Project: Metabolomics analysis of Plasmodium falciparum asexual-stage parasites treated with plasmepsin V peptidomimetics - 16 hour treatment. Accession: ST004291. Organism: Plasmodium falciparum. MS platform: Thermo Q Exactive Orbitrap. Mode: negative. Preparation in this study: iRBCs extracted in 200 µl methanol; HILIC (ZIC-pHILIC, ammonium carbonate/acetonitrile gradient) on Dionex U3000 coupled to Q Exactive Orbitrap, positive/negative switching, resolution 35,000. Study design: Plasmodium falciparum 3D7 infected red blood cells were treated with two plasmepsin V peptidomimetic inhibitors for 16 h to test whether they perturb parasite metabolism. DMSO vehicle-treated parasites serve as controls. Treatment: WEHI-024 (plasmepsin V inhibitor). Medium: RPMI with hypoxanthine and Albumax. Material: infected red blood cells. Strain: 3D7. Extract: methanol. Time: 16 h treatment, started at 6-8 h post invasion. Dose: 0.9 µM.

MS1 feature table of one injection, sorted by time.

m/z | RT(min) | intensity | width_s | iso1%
177.023 | 7.62 | 2.0e5 | 3 | -
147.066 | 7.62 | 1.9e5 | 5 | -
408.413 | 7.62 | 1.8e5 | 3 | -
349.985 | 7.62 | 1.8e5 | 5 | -
415.957 | 7.65 | 2.0e5 | 5 | -
186.972 | 7.65 | 1.5e5 | 6 | -
482.254 | 7.65 | 1.5e5 | 8 | -
368.384 | 7.68 | 2.9e5 | 82 | 65
473.860 | 7.68 | 1.5e5 | 6 | -
389.135 | 7.68 | 1.3e5 | 6 | -
194.064 | 7.68 | 1.2e5 | 8 | -
158.991 | 7.68 | 1.1e5 | 10 | -
348.888 | 7.70 | 2.4e5 | 60 | -
295.406 | 7.70 | 2.1e5 | 33 | -
101.989 | 7.70 | 1.9e5 | 122 | -
355.431 | 7.70 | 1.2e5 | 6 | -
228.894 | 7.70 | 1.1e5 | 8 | -
188.911 | 7.72 | 1.6e5 | 17 | -
188.962 | 7.72 | 1.5e5 | 20 | -
125.900 | 7.72 | 1.3e5 | 4 | -
874.678 | 7.72 | 9.8e4 | 20 | -
123.902 | 7.73 | 1.8e5 | 63 | -
188.957 | 7.75 | 2.7e5 | 121 | -
453.850 | 7.75 | 2.7e5 | 84 | -
313.918 | 7.75 | 2.6e5 | 92 | -
769.772 | 7.75 | 1.1e5 | 8 | -
347.909 | 7.75 | 5.2e4 | 84 | -
613.801 | 7.76 | 2.7e5 | 88 | -
507.835 | 7.76 | 2.1e5 | 82 | -
873.673 | 7.76 | 1.5e5 | 24 | -
666.282 | 7.76 | 1.2e5 | 7 | -
122.952 | 7.76 | 1.0e5 | 11 | -
212.075 | 7.76 | 8.2e4 | 9 | -
206.930 | 7.76 | 7.5e4 | 8 | -
100.974 | 7.76 | 5.5e4 | 11 | -
897.708 | 7.78 | 2.9e5 | 15 | -
526.833 | 7.78 | 2.6e5 | 25 | -
188.916 | 7.78 | 1.4e5 | 11 | -
122.977 | 7.78 | 1.3e5 | 23 | -
860.050 | 7.78 | 1.2e5 | 10 | -
228.901 | 7.78 | 1.1e5 | 6 | -
122.984 | 7.78 | 9.1e4 | 15 | -
441.864 | 7.79 | 2.2e5 | 90 | -
780.761 | 7.79 | 1.1e5 | 12 | -
866.720 | 7.79 | 9.1e4 | 5 | -
339.200 | 7.79 | 8.9e4 | 18 | -
754.084 | 7.81 | 1.7e5 | 9 | -
610.826 | 7.81 | 1.2e5 | 10 | -
694.808 | 7.81 | 1.1e5 | 11 | -
758.777 | 7.83 | 9.6e4 | 8 | -
580.314 | 7.83 | 8.3e4 | 11 | 44
150.056 | 7.84 | 1.8e5 | 10 | -
579.275 | 7.84 | 7.1e4 | 6 | -
214.018 | 7.86 | 1.4e5 | 8 | -
1001.334 | 7.86 | 1.3e5 | 5 | -
100.978 | 7.86 | 1.0e5 | 10 | -
194.049 | 7.87 | 3.4e5 | 14 | -
402.872 | 7.87 | 3.0e5 | 106 | -
308.125 | 7.87 | 1.4e5 | 12 | -
190.049 | 7.87 | 9.1e4 | 8 | -
944.024 | 7.87 | 8.1e4 | 18 | -
274.926 | 7.87 | 7.9e4 | 19 | -
469.140 | 7.87 | 7.3e4 | 9 | -
228.913 | 7.89 | 1.5e5 | 14 | -
163.994 | 7.89 | 1.1e5 | 6 | -
1089.639 | 7.89 | 1.0e5 | 6 | -
325.904 | 7.89 | 9.7e4 | 8 | -
820.571 | 7.89 | 9.6e4 | 24 | -
1142.618 | 7.89 | 9.4e4 | 17 | -
908.709 | 7.90 | 3.4e5 | 123 | -
495.842 | 7.90 | 1.1e5 | 26 | -
810.531 | 7.90 | 9.4e4 | 17 | -
898.211 | 7.90 | 7.7e4 | 9 | -
116.929 | 7.92 | 3.1e5 | 126 | -
508.837 | 7.92 | 1.1e5 | 21 | -
886.730 | 7.92 | 1.0e5 | 7 | -
966.012 | 7.92 | 9.3e4 | 7 | -
431.868 | 7.94 | 2.4e5 | 32 | -
515.850 | 7.94 | 1.6e5 | 7 | -
643.798 | 7.94 | 1.1e5 | 5 | -
652.790 | 7.94 | 1.0e5 | 21 | -
864.731 | 7.94 | 8.8e4 | 30 | -
674.798 | 7.95 | 1.7e5 | 14 | -
633.299 | 7.95 | 1.0e5 | 10 | -
198.041 | 7.95 | 9.8e4 | 10 | -
772.246 | 7.97 | 9.6e4 | 5 | -
303.909 | 7.98 | 1.7e5 | 24 | -
122.977 | 7.98 | 1.3e5 | 24 | -
826.732 | 7.98 | 1.0e5 | 12 | -
100.993 | 7.98 | 9.8e4 | 23 | -
769.772 | 7.98 | 9.6e4 | 10 | -
696.777 | 8.00 | 2.3e5 | 47 | -
122.958 | 8.00 | 1.3e5 | 8 | -
1003.671 | 8.00 | 1.2e5 | 7 | -
719.764 | 8.00 | 1.1e5 | 4 | -
217.119 | 8.00 | 1.1e5 | 12 | -
401.370 | 8.01 | 3.5e5 | 109 | -
1098.655 | 8.01 | 1.4e5 | 29 | -
91.639 | 8.01 | 1.0e5 | 44 | -
792.247 | 8.01 | 7.7e4 | 8 | -
485.854 | 8.03 | 1.4e5 | 8 | -
873.380 | 8.03 | 1.4e5 | 17 | -
749.763 | 8.03 | 1.2e5 | 10 | -
537.833 | 8.06 | 1.9e5 | 26 | -
970.690 | 8.06 | 1.4e5 | 17 | -
115.040 | 8.06 | 1.3e5 | 11 | -
739.260 | 8.06 | 1.2e5 | 6 | -
686.281 | 8.06 | 1.0e5 | 17 | -
141.982 | 8.06 | 9.0e4 | 17 | -
1036.656 | 8.08 | 3.5e5 | 125 | -
568.833 | 8.08 | 2.5e5 | 58 | -
666.282 | 8.08 | 1.1e5 | 8 | -
736.799 | 8.08 | 9.6e4 | 16 | -
100.979 | 8.09 | 1.0e5 | 12 | -
760.755 | 8.11 | 1.4e5 | 18 | -
663.807 | 8.11 | 1.4e5 | 17 | -
164.964 | 8.11 | 1.0e5 | 7 | -
621.817 | 8.12 | 1.8e5 | 11 | -
875.686 | 8.12 | 1.8e5 | 7 | -
169.098 | 8.14 | 1.5e5 | 21 | -
273.925 | 8.14 | 1.2e5 | 23 | -
100.002 | 8.14 | 1.1e5 | 41 | -
944.024 | 8.14 | 7.8e4 | 12 | -
727.783 | 8.14 | 7.6e4 | 7 | -
789.406 | 8.17 | 2.5e5 | 10 | -
368.885 | 8.17 | 1.7e5 | 25 | -
838.062 | 8.17 | 1.4e5 | 11 | -
666.780 | 8.17 | 9.1e4 | 14 | -
228.901 | 8.19 | 1.2e5 | 24 | -
613.300 | 8.19 | 9.7e4 | 7 | -
235.170 | 8.19 | 8.1e4 | 19 | -
226.049 | 8.20 | 1.6e5 | 11 | -
855.728 | 8.20 | 1.3e5 | 23 | -
560.316 | 8.20 | 1.3e5 | 8 | -
886.728 | 8.20 | 1.1e5 | 9 | -
979.345 | 8.20 | 8.2e4 | 8 | -
716.790 | 8.22 | 1.4e5 | 9 | -
780.761 | 8.22 | 1.4e5 | 22 | -
747.789 | 8.22 | 1.2e5 | 12 | -
833.746 | 8.22 | 1.2e5 | 11 | -
813.736 | 8.22 | 1.2e5 | 10 | -
895.369 | 8.22 | 1.2e5 | 8 | -
294.960 | 8.22 | 1.0e5 | 13 | -
351.094 | 8.22 | 6.7e4 | 14 | -
654.789 | 8.23 | 2.7e5 | 120 | -
601.806 | 8.23 | 1.7e5 | 9 | -
674.798 | 8.23 | 1.6e5 | 8 | -
332.013 | 8.23 | 1.3e5 | 15 | -
614.801 | 8.23 | 1.0e5 | 9 | -
610.825 | 8.23 | 9.5e4 | 7 | -
876.691 | 8.23 | 7.9e4 | 6 | -
548.826 | 8.23 | 7.7e4 | 19 | -
208.954 | 8.25 | 2.3e5 | 108 | -
270.038 | 8.25 | 1.6e5 | 14 | -
310.031 | 8.25 | 1.3e5 | 12 | -
294.869 | 8.25 | 1.1e5 | 10 | -
142.982 | 8.25 | 9.6e4 | 11 | -
397.985 | 8.25 | 8.7e4 | 11 | -
802.742 | 8.26 | 2.6e5 | 106 | -
245.129 | 8.26 | 2.4e5 | 14 | -
325.185 | 8.26 | 1.3e5 | 22 | -
294.938 | 8.26 | 1.2e5 | 72 | -
437.977 | 8.26 | 9.4e4 | 7 | -
648.120 | 8.26 | 9.1e4 | 17 | -
825.730 | 8.28 | 2.2e5 | 87 | -
188.906 | 8.28 | 1.9e5 | 27 | -
122.951 | 8.28 | 1.2e5 | 16 | -
100.973 | 8.28 | 9.1e4 | 16 | -
939.706 | 8.28 | 7.8e4 | 6 | -
966.013 | 8.28 | 7.7e4 | 9 | -
188.968 | 8.30 | 2.3e5 | 12 | -
122.982 | 8.30 | 1.6e5 | 5 | -
100.997 | 8.30 | 1.1e5 | 6 | -
800.774 | 8.30 | 9.8e4 | 8 | -
1001.334 | 8.30 | 8.8e4 | 11 | -
730.785 | 8.30 | 7.7e4 | 7 | -
719.264 | 8.31 | 1.1e5 | 21 | -
122.986 | 8.31 | 9.1e4 | 8 | -
228.970 | 8.33 | 1.8e5 | 25 | -
122.977 | 8.33 | 1.3e5 | 24 | -
100.978 | 8.33 | 9.4e4 | 16 | -
557.294 | 8.33 | 8.3e4 | 25 | -
547.827 | 8.33 | 7.6e4 | 27 | -
707.772 | 8.34 | 1.5e5 | 6 | -
822.755 | 8.34 | 1.1e5 | 15 | -
100.993 | 8.36 | 8.1e4 | 6 | -
705.799 | 8.37 | 1.3e5 | 8 | -
1003.671 | 8.37 | 1.0e5 | 26 | -
441.891 | 8.37 | 6.8e4 | 49 | -
524.869 | 8.39 | 1.1e5 | 6 | -
357.907 | 8.39 | 7.4e4 | 13 | -
442.864 | 8.41 | 1.7e5 | 42 | -
379.890 | 8.41 | 9.3e4 | 6 | 39
535.311 | 8.42 | 1.2e5 | 12 | -
845.229 | 8.42 | 8.7e4 | 22 | -
580.314 | 8.44 | 9.2e4 | 12 | -
579.276 | 8.44 | 7.1e4 | 5 | -
228.913 | 8.45 | 1.1e5 | 15 | -
641.827 | 8.45 | 7.7e4 | 8 | -
368.885 | 8.47 | 1.5e5 | 40 | -
